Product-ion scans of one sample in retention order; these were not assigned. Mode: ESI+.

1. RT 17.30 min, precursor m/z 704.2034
226.118:100 184.025:84 109.144:23 95.033:19 85.058:17 183.217:14 123.109:8 645.367:8 208.183:7 83.056:7 185.030:6 165.105:6 80.986:5 182.171:5 112.115:4 355.092:3 454.436:3 125.086:2 97.005:2 133.025:2 99.039:2 503.360:2

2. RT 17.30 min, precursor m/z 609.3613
184.045:100 463.284:86 104.015:27 353.152:27 463.797:13 185.075:12 239.014:10 477.238:8 323.112:7 441.499:6 335.216:6 549.423:6 364.275:6 551.486:6 535.334:6 225.971:5 492.503:5 167.021:5 95.116:5 169.011:5 441.117:5 591.410:5

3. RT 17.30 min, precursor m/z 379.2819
323.243:100 105.076:27 232.111:15 250.051:12 267.240:12 301.151:11 83.114:9 106.054:8 319.218:8 56.942:7 95.064:7 81.096:7 109.108:6 202.101:6 121.079:6 68.952:5 71.030:5 85.071:5 197.131:4 343.356:4 143.098:4 67.009:4

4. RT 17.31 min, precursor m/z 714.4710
184.057:100 185.064:16 85.970:3 125.050:2

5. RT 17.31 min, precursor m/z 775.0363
509.927:100 425.921:90 541.939:87 513.920:60 467.862:60 577.852:59 253.182:47 482.886:40 383.742:38 297.193:38 714.863:34 604.934:33 119.049:32 355.801:27 591.117:22 296.246:19 221.274:19 252.185:19 560.046:18 563.826:18 227.040:17 382.830:17

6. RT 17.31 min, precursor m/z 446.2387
359.991:100 99.033:89 390.264:63 203.085:40 204.145:40 359.080:33 72.988:32 102.067:31 285.311:28 123.161:25 91.053:24 205.098:22 119.088:22 355.177:19 201.924:18 184.095:17 167.033:16 185.049:16 149.031:15 335.208:15 411.328:14 334.752:13

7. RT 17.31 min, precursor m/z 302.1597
99.095:100 102.113:28 213.160:19 123.166:12 54.919:10 202.029:8 57.009:8 141.139:8 80.958:7 95.012:5 144.995:5 256.005:5 162.990:5 93.006:5 69.015:5 109.111:5 284.270:5 128.006:5 242.037:4 58.002:4 85.098:4 66.908:4

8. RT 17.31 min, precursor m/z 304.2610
111.142:100 304.263:72 69.018:45 113.069:15 99.070:14 132.997:11 159.152:9 123.132:9 71.061:9 56.913:8 199.132:8 80.991:8 145.077:7 116.954:7 143.187:6 258.222:6 90.998:6 215.107:6 286.000:6 109.128:6 173.130:6 85.015:6

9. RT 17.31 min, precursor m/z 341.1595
99.053:100 73.081:56 91.093:48 56.987:22 54.932:20 324.945:20 71.041:17 285.181:15 95.084:14 80.998:14 323.264:12 83.081:11 85.113:11 108.956:10 69.032:8 123.134:7 67.031:7 97.073:7 284.235:6 225.186:5 177.006:5 111.131:5

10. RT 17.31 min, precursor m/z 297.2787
226.995:100 57.002:63 54.926:54 81.003:41 69.039:40 133.101:31 97.083:31 91.044:30 71.063:30 95.093:29 225.044:27 83.026:24 111.099:23 73.053:22 135.074:22 241.142:21 85.020:20 279.146:18 121.042:17 283.072:17 93.120:17 109.135:15

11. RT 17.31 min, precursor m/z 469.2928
74.942:100 131.098:69 56.945:65 128.972:57 87.062:42 95.066:26 369.330:22 101.018:22 83.031:20 85.068:14 97.075:13 187.081:12 409.328:12 81.080:11 58.998:11 111.024:10 433.399:10 123.140:10 69.030:9 329.280:9 71.002:9 66.985:9

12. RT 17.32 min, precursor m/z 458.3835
127.139:100 308.340:32 109.133:29 174.023:7 315.205:6 203.125:6 325.302:5 181.027:4 195.196:4 402.293:4 164.918:4 367.181:3 120.983:3 385.217:3 70.987:3 83.018:3 133.105:3 85.121:3 199.049:3 89.027:2 152.982:2 119.055:2

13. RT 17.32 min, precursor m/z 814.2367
712.194:100 740.194:34 726.131:19 201.132:19 184.164:15 328.139:13 572.128:11 796.291:10 683.210:10 684.184:10 401.186:9 487.185:9 125.065:8 698.166:8 228.043:7 570.209:6 626.233:6 754.258:6 639.954:6 428.258:5 740.591:5 110.994:5

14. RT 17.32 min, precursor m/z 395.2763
340.184:100 378.237:56 81.092:37 57.050:35 101.095:33 68.988:33 202.106:29 361.405:25 85.118:24 142.003:24 360.185:24 284.253:23 133.150:23 97.092:23 89.081:23 109.061:23 82.973:18 71.066:17 124.089:17 121.089:17 339.232:16 86.066:16

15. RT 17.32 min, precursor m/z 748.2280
184.084:100 225.149:26 227.226:16 272.134:16 226.212:13 235.223:12 224.204:11 228.158:8 487.099:8 141.125:7 594.131:7 341.114:7 578.328:7 271.341:7 714.529:6 119.046:6 98.105:6 547.229:6 661.486:5 567.297:5 88.073:5 125.029:5

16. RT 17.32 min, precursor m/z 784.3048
311.378:100 307.260:71 310.349:47 268.168:44 306.287:43 184.150:42 267.284:41 95.031:24 81.011:15 109.031:11 281.066:11 197.208:9 83.058:8 169.109:7 98.103:7 183.150:7 741.411:6 249.176:5 71.023:5 743.380:5 293.346:4 465.278:4

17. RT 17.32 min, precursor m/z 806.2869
292.203:100 788.251:74 266.241:71 490.149:53 97.037:48 184.060:32 83.046:31 770.356:30 81.018:29 109.099:27 310.299:26 533.827:23 111.139:17 788.646:14 534.254:14 137.168:13 674.177:12 123.086:11 688.329:11 98.038:7 660.219:7 726.351:7

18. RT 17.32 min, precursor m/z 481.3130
341.352:100 104.122:68 422.232:54 133.042:24 184.033:22 89.031:21 283.145:20 177.066:10 447.394:8 464.365:8 169.043:7 56.964:6 223.159:6 71.042:5 465.413:5 102.075:4 341.930:4 85.044:4 421.404:4 95.032:4 69.067:4 314.271:4

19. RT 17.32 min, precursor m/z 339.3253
283.185:100 95.127:30 69.029:29 56.891:28 83.069:26 97.123:25 109.071:20 80.964:20 121.140:18 54.965:15 175.025:11 66.958:10 111.153:10 135.049:10 71.057:10 85.113:9 123.035:9 321.293:7 149.069:6 147.123:6 93.043:5 125.123:5

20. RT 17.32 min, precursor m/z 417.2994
119.111:100 148.979:95 361.164:69 343.217:63 120.112:57 68.990:39 399.374:37 71.001:31 121.134:27 56.975:23 85.057:23 83.038:22 315.265:18 95.084:15 381.260:13 305.241:13 247.074:13 80.990:11 107.074:10 123.102:9 276.137:9 133.143:8

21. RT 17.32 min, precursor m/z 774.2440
508.906:100 713.953:76 540.806:74 252.024:69 466.901:61 278.245:61 577.080:53 382.662:44 512.980:44 296.231:42 220.948:40 603.871:35 225.113:34 424.867:32 239.156:32 184.038:31 299.003:27 513.791:27 524.875:26 550.944:25 196.136:25 148.938:25

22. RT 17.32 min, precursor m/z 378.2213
105.057:100 322.194:65 300.214:42 336.207:19 196.138:10 321.321:7 320.993:7 194.177:6 123.064:5 274.055:5 71.069:5 56.965:4 202.190:3 332.332:3 88.970:3 264.990:3 266.058:3 83.018:3 179.064:3 97.117:2 360.309:2 109.080:2

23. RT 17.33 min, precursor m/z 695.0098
184.077:100 552.934:67 468.899:33 384.884:32 426.838:32 510.982:29 584.798:28 185.112:26 525.941:20 356.847:15 441.750:15 340.284:15 483.846:14 353.137:13 400.789:13 399.801:11 585.224:11 525.513:10 595.397:10 425.320:9 634.772:9 583.131:8

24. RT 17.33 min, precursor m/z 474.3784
439.336:100 299.258:70 215.149:54 203.089:34 159.122:16 141.078:13 216.116:11 119.005:11 60.083:10 56.943:9 125.060:9 456.221:9 83.120:8 122.058:7 185.079:7 197.089:7 418.322:6 85.065:6 431.133:6 259.927:6 102.090:6 71.016:5

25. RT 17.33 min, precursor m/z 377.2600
321.196:100 335.229:30 265.136:11 68.957:7 56.986:6 83.006:3 70.995:2 89.036:2 133.075:2

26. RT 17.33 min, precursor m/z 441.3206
386.296:100 99.013:26 382.318:23 158.968:18 102.080:16 385.163:15 330.142:12 123.002:12 95.047:11 109.079:11 56.918:10 216.165:10 111.023:9 285.242:8 266.198:8 100.072:8 424.347:7 81.056:7 353.198:7 342.309:7 160.013:6 329.152:6

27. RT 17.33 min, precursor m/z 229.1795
100.082:100 68.986:57 114.124:43 56.951:36 54.904:28 95.089:23 115.022:21 108.082:19 66.988:15 81.019:14 105.019:14 173.084:14 151.026:13 82.997:12 85.080:12 73.024:11 109.036:9 158.952:8 142.008:8 110.990:8 145.114:7 122.957:7

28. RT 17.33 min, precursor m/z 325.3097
95.048:100 83.026:92 109.081:80 69.053:77 56.967:69 97.018:58 70.993:52 54.956:49 80.977:42 123.079:41 121.101:34 137.149:34 111.049:34 307.120:33 297.205:32 135.022:31 269.211:30 149.119:29 66.968:23 227.088:21 213.078:19 163.131:18

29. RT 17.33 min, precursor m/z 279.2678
149.038:100 56.985:14 87.047:5 95.020:4 81.107:3 109.148:3 58.918:3 66.999:3

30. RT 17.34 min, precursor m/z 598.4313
340.369:100 283.277:8 527.493:4 102.021:4 366.349:4 300.285:3 423.314:3 80.962:3 545.345:2 89.018:2

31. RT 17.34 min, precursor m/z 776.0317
511.935:100 716.964:55 579.956:53 427.696:49 469.842:42 515.945:40 543.872:39 606.988:35 426.943:32 385.660:31 510.851:27 442.825:26 592.939:25 468.858:22 554.071:17 428.131:17 526.865:16 527.863:15 484.967:15 516.561:15 565.912:14 400.655:13

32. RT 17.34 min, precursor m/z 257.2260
201.179:100 57.001:99 69.024:47 95.057:40 133.093:40 147.077:37 159.143:29 215.095:28 88.984:27 187.097:26 173.133:25 108.070:24 119.112:24 83.040:24 107.082:23 85.087:23 142.138:22 175.042:22 144.985:22 54.930:21 105.102:21 96.969:20

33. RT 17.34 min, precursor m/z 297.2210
227.037:100 56.961:52 97.096:39 81.029:38 68.989:37 95.084:32 83.092:31 133.008:29 91.055:25 279.304:22 224.895:22 71.098:21 109.059:21 121.095:20 241.155:20 85.036:19 72.924:19 282.912:19 225.251:18 135.077:15 226.006:14 172.950:14

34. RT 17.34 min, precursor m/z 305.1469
164.081:100 95.005:20 109.079:17 259.170:16 149.068:15 81.096:15 287.228:14 111.062:13 123.107:13 57.008:10 68.976:10 133.107:9 249.193:9 70.999:8 193.125:8 161.032:8 177.095:8 121.126:8 107.145:7 245.125:7 97.027:7 163.037:7

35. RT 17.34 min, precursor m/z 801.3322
310.270:100 267.287:48 343.208:25 323.304:17 783.505:16 201.145:10 183.833:9 279.169:8 280.051:7 465.261:7 102.097:6 197.073:6 184.184:6 233.177:6 255.016:6 80.972:6 401.293:6 252.083:6 660.226:5 114.150:5 546.342:4 487.104:4

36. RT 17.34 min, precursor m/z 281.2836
95.131:100 109.071:69 69.051:62 81.026:58 83.047:58 56.992:56 54.979:34 71.091:29 123.107:26 66.963:25 85.045:20 135.077:18 73.012:18 111.078:18 266.978:18 265.052:15 263.166:15 107.103:14 225.094:13 150.994:13 137.087:12 91.084:11

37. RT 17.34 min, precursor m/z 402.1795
296.089:100 225.970:96 225.090:88 100.044:75 171.067:63 221.985:62 239.990:60 239.086:50 221.109:49 148.963:44 314.154:44 166.970:26 347.124:26 295.235:26 129.000:25 300.050:25 185.052:21 91.114:18 385.202:17 156.954:17 291.356:16 81.006:15

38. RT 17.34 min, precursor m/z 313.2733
91.037:100 225.095:82 54.955:73 92.031:57 149.074:48 81.071:47 56.969:37 149.989:34 71.027:15 85.091:13 95.095:11 99.083:10 58.071:9 109.117:7 79.104:6 83.033:6 72.039:5 86.095:5 246.103:5 123.144:5 258.189:5 82.022:4

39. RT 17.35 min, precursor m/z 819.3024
281.314:100 280.149:62 306.297:24 98.938:21 307.178:18 184.175:18 325.318:15 802.354:15 128.024:12 81.097:11 82.878:11 97.086:11 153.885:11 346.320:10 172.086:10 183.827:10 489.795:9 83.941:8 168.032:8 140.113:7 182.014:7 109.047:7

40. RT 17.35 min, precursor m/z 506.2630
447.327:100 86.114:98 471.274:62 489.191:24 162.935:24 71.047:24 73.995:17 311.319:16 252.871:15 183.916:14 236.948:13 340.318:11 88.111:11 97.018:11 104.092:10 133.051:10 450.081:10 267.183:9 233.062:9 123.139:9 312.364:9 488.276:9

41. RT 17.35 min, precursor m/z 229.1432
100.110:100 57.016:49 69.017:40 71.033:28 108.064:25 95.056:22 54.968:20 88.053:20 114.140:17 115.089:16 81.047:14 83.075:14 173.070:12 89.026:9 144.977:9 66.980:8 105.048:8 151.015:7 111.046:7 123.101:6 97.109:6 154.951:6

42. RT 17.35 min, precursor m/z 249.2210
95.000:100 193.052:96 161.051:94 56.950:78 109.074:60 81.072:47 123.152:43 118.007:42 58.938:33 121.142:30 66.977:29 147.129:25 68.978:24 189.055:24 231.167:24 149.044:21 175.057:19 119.000:19 137.166:19 131.102:18 107.089:17 54.928:17

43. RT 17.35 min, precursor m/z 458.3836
225.003:100 127.166:90 299.005:88 403.218:80 381.291:77 239.001:71 148.966:68 166.943:61 221.059:56 309.330:45 128.140:40 109.126:39 313.225:26 281.103:23 80.993:19 295.033:19 203.127:19 73.027:18 116.992:17 441.234:17 146.936:17 90.995:16

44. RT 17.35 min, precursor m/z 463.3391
463.346:100 360.053:32 359.045:11 226.144:11 445.430:10 430.088:10 148.980:7 341.882:5 427.340:5 73.026:5 123.134:5 446.328:4 91.000:4 286.203:4 166.853:3 216.236:3 403.293:3 109.123:3 341.038:2 95.071:2 285.248:2 81.033:2

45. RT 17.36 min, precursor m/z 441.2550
385.205:100 159.029:14 329.077:12 381.359:12 99.055:9 109.098:6 111.033:6 56.963:5 265.196:5 83.097:4 97.118:4 69.039:3 123.028:3 101.130:3 81.068:3 352.151:3 195.151:3 71.035:2 85.034:2 247.267:2 129.089:2

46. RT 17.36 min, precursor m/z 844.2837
770.235:100 183.931:63 784.300:53 740.170:51 826.263:49 756.034:49 798.081:47 612.101:38 798.439:37 684.105:35 754.267:35 642.120:31 682.215:30 650.122:28 557.071:25 712.126:25 626.286:23 665.968:17 756.424:16 668.129:16 123.116:16 768.214:15

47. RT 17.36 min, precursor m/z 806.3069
184.021:100 95.114:64 83.054:56 97.041:51 109.054:44 535.260:41 81.014:40 789.484:35 771.270:34 293.080:32 267.263:31 98.100:30 489.961:29 292.254:28 123.084:23 82.061:22 266.241:21 491.202:20 624.584:18 490.794:16 184.951:15 498.259:15

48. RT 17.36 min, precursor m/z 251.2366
58.974:100 57.025:30 95.042:28 148.981:24 125.074:23 98.976:21 233.127:21 83.107:20 68.993:16 152.989:15 111.092:13 120.052:11 54.921:10 107.097:10 109.129:10 121.129:10 81.080:10 163.115:9 93.065:8 195.215:8 191.056:7 67.030:7

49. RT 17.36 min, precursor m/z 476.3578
381.330:100 239.085:72 298.988:66 225.059:65 221.141:58 369.129:52 295.110:49 167.006:40 149.008:34 313.275:32 441.344:23 339.224:18 116.991:18 364.153:16 281.156:10 73.022:10 91.050:7 265.222:7 420.150:6 159.004:6 363.240:6 354.968:6

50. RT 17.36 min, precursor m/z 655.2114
485.181:100 582.308:56 197.082:55 638.275:41 555.081:13 123.058:7 595.469:6 526.043:6 184.165:6 526.371:6 485.998:5 428.857:5 527.726:5 581.150:5 285.151:4 512.850:4 609.448:4 594.992:3 393.076:3 528.054:3 586.871:3 386.477:3

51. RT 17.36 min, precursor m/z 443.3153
203.094:100 185.046:30 139.108:13 71.093:12 56.935:6 370.286:5 315.225:2 246.113:2

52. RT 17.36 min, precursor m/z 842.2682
754.219:100 221.173:43 684.129:35 193.140:31 656.137:29 321.292:27 824.092:27 824.462:22 726.120:15 740.185:15 682.239:14 612.170:13 627.955:12 626.087:12 782.182:12 249.074:11 670.041:9 696.395:9 151.039:8 626.999:8 806.758:8 697.009:8

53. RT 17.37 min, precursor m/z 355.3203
56.965:100 285.047:61 91.109:42 95.024:41 127.100:36 72.985:35 71.083:31 81.058:29 155.137:27 109.108:25 85.051:24 66.990:14 83.046:11 249.188:11 268.942:11 97.095:9 299.178:9 69.038:9 123.108:9 137.026:8 337.119:6 111.094:5

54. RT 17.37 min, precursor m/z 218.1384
99.991:100 218.137:66 155.933:48 111.005:39 112.023:31 174.115:27 44.929:18 54.976:15 199.949:15 102.086:13 83.038:13 100.942:12 155.009:10 84.087:10 173.080:9 55.978:8 129.024:8 58.988:7 160.016:7 72.954:6 95.070:6 161.998:5

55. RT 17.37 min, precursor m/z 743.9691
538.886:100 620.886:74 496.869:66 266.259:60 511.746:56 578.837:54 412.885:52 454.865:49 427.745:38 512.100:31 674.323:23 525.967:23 621.280:23 184.062:22 223.156:21 469.914:20 485.165:19 583.772:18 441.816:17 701.821:17 526.704:17 487.513:17

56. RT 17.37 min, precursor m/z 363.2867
139.037:100 251.050:59 149.002:42 57.020:38 307.037:15 123.106:14 71.029:13 202.148:11 81.010:10 102.099:9 143.048:8 95.026:7 345.284:7 195.122:6 184.125:5 120.959:5 69.057:5 223.028:5 92.959:5 145.004:5 84.980:5 303.193:5

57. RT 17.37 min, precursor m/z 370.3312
308.246:100 300.091:53 148.978:42 167.055:32 202.115:29 123.141:27 150.067:23 168.035:18 299.128:18 314.163:17 143.092:16 81.041:15 216.080:14 328.190:14 246.071:13 84.004:10 245.124:10 284.175:10 285.156:9 184.158:8 85.071:8 226.930:7

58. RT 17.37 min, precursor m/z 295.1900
225.083:100 72.996:23 91.003:22 226.964:15 57.026:12 95.090:6 109.041:5 123.090:5 221.115:4 277.157:4 239.105:4 97.094:3 132.996:3 71.087:3 69.053:3 175.121:3 67.082:2 111.109:2 249.168:2 228.855:2

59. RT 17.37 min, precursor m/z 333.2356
165.018:100 56.983:21 315.224:14 81.078:11 109.064:9 121.028:8 85.091:8 70.992:8 316.254:7 175.144:6 147.132:6 149.172:6 119.010:6 277.217:6 97.013:5 98.944:5 83.100:4 66.933:4 135.094:4 196.983:4 151.061:4 137.088:4

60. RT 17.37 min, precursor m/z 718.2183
184.078:100 240.168:87 179.136:14 109.127:13 123.059:13 184.997:12 83.083:11 202.187:11 102.043:9 94.991:8 513.110:8 111.134:7 470.921:7 222.088:7 428.767:6 196.214:6 246.130:6 618.221:6 340.314:6 443.808:6 485.260:6 470.577:5

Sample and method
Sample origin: Homo sapiens
Mass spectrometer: Orbitrap Eclipse
Material: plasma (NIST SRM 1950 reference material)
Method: MS/MS in quadrupole linear ion trap
Project: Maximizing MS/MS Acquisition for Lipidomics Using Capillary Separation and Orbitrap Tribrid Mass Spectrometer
